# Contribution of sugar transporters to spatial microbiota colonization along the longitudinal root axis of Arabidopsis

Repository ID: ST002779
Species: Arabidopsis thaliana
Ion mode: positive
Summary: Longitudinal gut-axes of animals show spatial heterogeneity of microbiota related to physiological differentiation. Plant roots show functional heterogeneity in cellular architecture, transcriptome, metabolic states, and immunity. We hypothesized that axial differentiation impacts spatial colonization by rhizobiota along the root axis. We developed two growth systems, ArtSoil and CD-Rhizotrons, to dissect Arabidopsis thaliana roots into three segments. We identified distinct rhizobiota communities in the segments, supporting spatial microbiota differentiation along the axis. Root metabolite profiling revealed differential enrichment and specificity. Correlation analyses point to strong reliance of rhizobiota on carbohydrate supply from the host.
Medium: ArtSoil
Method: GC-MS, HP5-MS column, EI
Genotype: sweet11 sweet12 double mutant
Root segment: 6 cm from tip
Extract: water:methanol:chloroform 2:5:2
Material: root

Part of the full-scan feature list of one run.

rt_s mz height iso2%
519 227.0 7.3e4 9
519 151.0 7.2e4 13
519 115.0 5.3e4 -
519 119.0 4.9e4 -
519 177.0 4.2e4 -
519 77.0 3.4e4 -
519 165.0 3.3e4 -
519 121.0 3.2e4 28
519 105.0 2.4e4 -
519 132.1 2.1e4 -
519 163.0 2.0e4 -
519 166.9 1.9e4 14
519 197.0 1.3e4 -
519 87.0 1.3e4 -
519 107.0 1.2e4 23
519 178.0 1.2e4 -
519 116.0 1.1e4 -
519 299.1 8.4e6 18
519 314.1 2.0e6 14
519 283.0 6.1e5 15
519 207.0 4.9e5 17
519 193.0 3.4e5 21
519 191.0 2.8e5 -
519 225.0 2.4e5 -
519 211.0 2.3e5 9
519 269.0 7.5e4 13
519 221.1 6.7e4 20
519 180.9 4.8e4 24
519 179.0 3.7e4 -
519 253.0 3.4e4 -
519 267.0 3.0e4 -
519 255.0 2.6e4 13
519 61.0 1.3e4 15
519 239.0 1.1e4 30
524 173.0 1.2e4 -
525 181.0 1.6e4 -
525 155.0 1.2e4 8
527 183.0 1.1e4 -
530 180.0 1.3e4 -
532 158.1 1.3e5 4
532 73.1 5.1e4 -
532 218.1 2.8e4 -
532 219.1 1.1e4 -
534 102.1 4.7e4 5
534 115.1 1.2e4 -
534 232.1 1.1e4 9
535 142.1 9.5e4 4
541 174.1 5.9e4 8
541 248.1 1.2e4 15
542 73.1 3.7e4 -
542 148.0 2.2e4 -
542 247.1 1.5e4 -
542 149.0 1.2e4 -
546 341.0 3.3e4 24
546 429.1 1.7e4 29
556 227.1 1.2e4 7
559 184.0 1.4e4 11
562 245.0 1.1e4 9
567 221.0 1.3e4 15
570 215.1 3.5e4 -
571 73.1 4.3e4 -
571 145.1 3.6e5 -
571 115.1 3.5e5 7
571 97.1 3.3e5 3
571 127.1 2.0e5 -
571 129.1 1.4e5 15
571 69.1 1.0e5 -
571 111.1 7.9e4 27
571 128.1 7.1e4 -
571 109.1 6.8e4 -
571 72.1 4.6e4 -
571 71.1 4.1e4 -
571 83.1 3.2e4 -
571 87.1 3.0e4 19
571 201.2 2.4e4 2
571 85.1 2.2e4 -
571 114.1 2.1e4 -
571 84.1 2.0e4 -
571 110.1 1.5e4 -
571 95.1 1.4e4 -
571 96.1 1.4e4 -
571 70.1 1.4e4 -
571 82.1 1.2e4 -
576 149.0 1.5e4 11
576 204.1 4.4e5 8
576 218.1 2.6e5 9
576 73.1 1.5e5 -
576 100.1 4.8e4 -
576 188.1 4.1e4 -
576 306.1 2.1e4 14
576 133.0 1.6e4 -
576 189.1 1.6e4 -
576 116.0 1.6e4 -
576 216.1 1.4e4 -
576 278.1 2.9e4 15
579 156.1 1.2e5 4
583 141.1 2.2e4 6
590 201.1 2.2e4 6
594 101.1 4.2e4 -
594 129.0 2.2e4 -
